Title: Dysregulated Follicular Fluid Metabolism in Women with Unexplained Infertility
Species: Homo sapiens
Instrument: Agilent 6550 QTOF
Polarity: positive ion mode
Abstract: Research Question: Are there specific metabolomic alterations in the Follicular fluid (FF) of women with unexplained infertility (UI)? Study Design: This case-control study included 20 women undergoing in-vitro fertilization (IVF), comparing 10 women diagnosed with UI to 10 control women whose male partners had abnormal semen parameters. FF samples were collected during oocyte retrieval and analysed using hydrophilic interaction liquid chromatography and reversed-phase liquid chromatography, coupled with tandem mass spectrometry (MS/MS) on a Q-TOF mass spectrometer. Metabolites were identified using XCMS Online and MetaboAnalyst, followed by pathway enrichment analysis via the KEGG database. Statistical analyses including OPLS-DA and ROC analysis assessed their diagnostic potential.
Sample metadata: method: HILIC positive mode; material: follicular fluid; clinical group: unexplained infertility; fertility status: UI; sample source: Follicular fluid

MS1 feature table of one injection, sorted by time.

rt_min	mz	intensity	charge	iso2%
4.80	212.1840	5.9e3	-	-
4.80	240.1776	5.6e3	-	-
4.80	283.2204	4.1e3	-	-
4.80	570.3520	2.8e3	-	-
4.80	254.1937	2.6e3	-	-
4.80	376.2344	2.6e3	-	-
4.80	176.1235	2.2e3	-	-
4.87	584.3051	7.5e3	-	-
4.87	160.0737	6.9e3	-	-
4.87	132.0790	4.1e3	-	-
4.92	510.3457	8.4e3	-	-
4.92	164.9329	5.1e3	-	-
4.92	478.3226	4.5e3	-	-
4.92	503.3246	3.5e3	-	-
4.92	602.2788	3.2e3	-	-
4.99	482.3172	8.9e3	-	-
4.99	618.2515	8.5e3	-	-
4.99	475.2187	5.5e3	-	-
4.99	482.3517	5.5e3	-	-
4.99	606.2999	5.4e3	-	-
4.99	505.2058	3.6e3	-	-
4.99	507.2029	2.9e3	-	-
4.99	732.3809	2.7e3	-	-
4.99	604.2858	2.4e3	-	-
4.99	245.1262	2.3e3	-	-
5.07	290.8443	7.4e3	-	-
5.07	339.3702	6.5e3	-	-
5.07	706.3718	6.4e3	-	-
5.07	661.3452	4.6e3	-	-
5.07	407.1697	4.5e3	-	-
5.07	720.3817	4.3e3	-	-
5.07	503.3160	3.8e3	-	-
5.07	252.9667	3.8e3	-	-
5.07	367.2366	3.5e3	-	-
5.07	505.3165	2.9e3	-	-
5.07	478.2105	2.8e3	-	-
5.07	677.3424	2.3e3	-	-
5.13	578.3073	8.9e3	-	-
5.13	464.2277	8.7e3	-	-
5.13	592.2870	8.6e3	1	-
